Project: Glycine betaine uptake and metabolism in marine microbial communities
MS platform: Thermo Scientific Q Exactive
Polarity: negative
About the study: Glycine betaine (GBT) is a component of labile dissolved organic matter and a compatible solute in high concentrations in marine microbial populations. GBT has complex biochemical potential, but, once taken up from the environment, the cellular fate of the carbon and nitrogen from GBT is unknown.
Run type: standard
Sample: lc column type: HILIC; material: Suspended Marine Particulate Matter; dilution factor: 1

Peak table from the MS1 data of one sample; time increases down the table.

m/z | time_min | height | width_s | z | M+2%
138.066 | 7.39 | 1.7e5 | 7 | - | -
114.019 | 7.39 | 1.3e5 | 8 | - | -
331.000 | 7.39 | 1.3e5 | 7 | - | -
164.971 | 7.39 | 1.2e5 | 7 | - | -
72.008 | 7.39 | 1.1e5 | 7 | - | -
60.947 | 7.41 | 2.5e5 | 37 | - | -
88.987 | 7.41 | 1.3e5 | 8 | - | -
180.989 | 7.41 | 9.8e4 | 5 | - | -
61.027 | 7.42 | 3.4e5 | 23 | - | -
227.201 | 7.42 | 1.3e5 | 4 | - | -
144.957 | 7.42 | 1.2e5 | 7 | - | -
60.967 | 7.44 | 6.2e5 | 7 | - | -
60.975 | 7.44 | 1.8e5 | 13 | - | -
154.087 | 7.44 | 1.2e5 | 26 | - | -
186.965 | 7.44 | 1.0e5 | 7 | - | -
120.044 | 7.44 | 8.3e4 | 6 | - | -
118.040 | 7.45 | 5.1e5 | 12 | - | -
120.056 | 7.45 | 4.4e5 | 12 | - | -
130.040 | 7.45 | 3.6e5 | 6 | - | -
171.067 | 7.45 | 3.5e5 | 11 | - | -
105.045 | 7.45 | 3.5e5 | 6 | - | -
121.051 | 7.45 | 3.0e5 | 9 | - | -
157.051 | 7.45 | 2.9e5 | 11 | - | -
110.035 | 7.45 | 1.9e5 | 7 | - | -
177.078 | 7.45 | 1.8e5 | 9 | - | -
147.067 | 7.45 | 1.5e5 | 21 | - | -
79.956 | 7.45 | 1.3e5 | 10 | - | -
146.071 | 7.45 | 1.2e5 | 12 | - | -
189.077 | 7.45 | 1.2e5 | 15 | - | -
171.102 | 7.45 | 9.4e4 | 5 | - | -
60.966 | 7.48 | 5.1e5 | 7 | - | -
129.055 | 7.48 | 1.3e5 | 38 | - | -
96.008 | 7.48 | 1.2e5 | 15 | - | -
180.957 | 7.50 | 2.6e5 | 42 | - | -
76.969 | 7.50 | 1.1e5 | 14 | - | -
123.901 | 7.53 | 1.8e5 | 47 | - | -
138.019 | 7.53 | 1.2e5 | 16 | - | -
65.013 | 7.54 | 4.3e5 | 6 | - | -
82.029 | 7.54 | 3.8e5 | 12 | - | -
159.067 | 7.54 | 2.8e5 | 7 | - | -
150.066 | 7.54 | 2.8e5 | 6 | - | -
111.055 | 7.54 | 2.6e5 | 6 | - | -
122.035 | 7.54 | 2.2e5 | 15 | - | -
107.024 | 7.54 | 2.0e5 | 10 | - | -
99.019 | 7.54 | 1.6e5 | 9 | - | -
102.055 | 7.54 | 1.1e5 | 10 | - | -
114.019 | 7.54 | 1.1e5 | 9 | - | -
105.935 | 7.56 | 2.4e5 | 28 | - | -
107.933 | 7.56 | 1.1e5 | 14 | - | -
140.965 | 7.62 | 2.1e5 | 80 | - | -
222.915 | 7.62 | 1.3e5 | 10 | - | -
121.028 | 7.64 | 3.4e5 | 127 | - | -
164.035 | 7.64 | 2.0e5 | 20 | - | -
240.871 | 7.64 | 1.1e5 | 9 | - | -
61.005 | 7.65 | 2.2e5 | 17 | - | -
158.007 | 7.67 | 2.3e5 | 28 | - | -
210.059 | 7.67 | 1.8e5 | 19 | - | -
122.967 | 7.67 | 1.7e5 | 26 | - | -
145.051 | 7.68 | 6.1e5 | 7 | - | -
239.140 | 7.68 | 1.1e5 | 14 | - | -
125.035 | 7.68 | 9.9e4 | 8 | - | -
213.073 | 7.70 | 1.5e5 | 29 | - | -
163.896 | 7.70 | 9.9e4 | 4 | - | -
208.014 | 7.70 | 8.7e4 | 6 | - | -
228.024 | 7.71 | 1.8e5 | 12 | - | -
283.130 | 7.73 | 3.3e5 | 20 | - | -
226.054 | 7.73 | 1.9e5 | 27 | - | -
63.999 | 7.73 | 1.4e5 | 6 | - | -
101.023 | 7.76 | 1.5e5 | 33 | - | -
130.086 | 7.76 | 9.5e4 | 9 | - | -
299.685 | 7.77 | 4.6e5 | 36 | - | -
101.060 | 7.77 | 2.8e5 | 48 | - | -
280.983 | 7.77 | 8.3e4 | 8 | - | -
60.966 | 7.80 | 3.7e5 | 8 | - | -
61.027 | 7.80 | 3.4e5 | 25 | - | -
61.010 | 7.82 | 1.9e5 | 33 | - | -
88.003 | 7.82 | 1.6e5 | 40 | - | -
301.674 | 7.82 | 1.1e5 | 9 | - | -
60.967 | 7.83 | 4.1e5 | 20 | - | -
60.957 | 7.83 | 3.7e5 | 28 | - | -
105.045 | 7.83 | 3.5e5 | 6 | - | -
133.051 | 7.83 | 3.3e5 | 14 | - | -
120.056 | 7.83 | 3.3e5 | 6 | - | -
130.040 | 7.83 | 3.2e5 | 6 | - | -
157.051 | 7.83 | 3.1e5 | 6 | - | -
118.040 | 7.83 | 2.5e5 | 13 | - | -
176.849 | 7.83 | 2.1e5 | 26 | - | -
96.008 | 7.83 | 1.2e5 | 6 | - | -
181.842 | 7.85 | 3.8e5 | 25 | - | -
68.013 | 7.85 | 3.3e5 | 17 | - | -
224.763 | 7.85 | 3.2e5 | 34 | - | -
107.043 | 7.85 | 2.9e5 | 11 | - | -
159.067 | 7.85 | 2.1e5 | 7 | - | -
220.767 | 7.85 | 2.0e5 | 37 | - | -
114.019 | 7.85 | 1.6e5 | 16 | - | -
162.840 | 7.87 | 2.1e5 | 23 | - | -
213.073 | 7.87 | 1.7e5 | 23 | - | -
260.741 | 7.88 | 2.8e5 | 13 | - | -
80.910 | 7.88 | 2.6e5 | 16 | - | -
362.651 | 7.88 | 2.5e5 | 17 | - | -
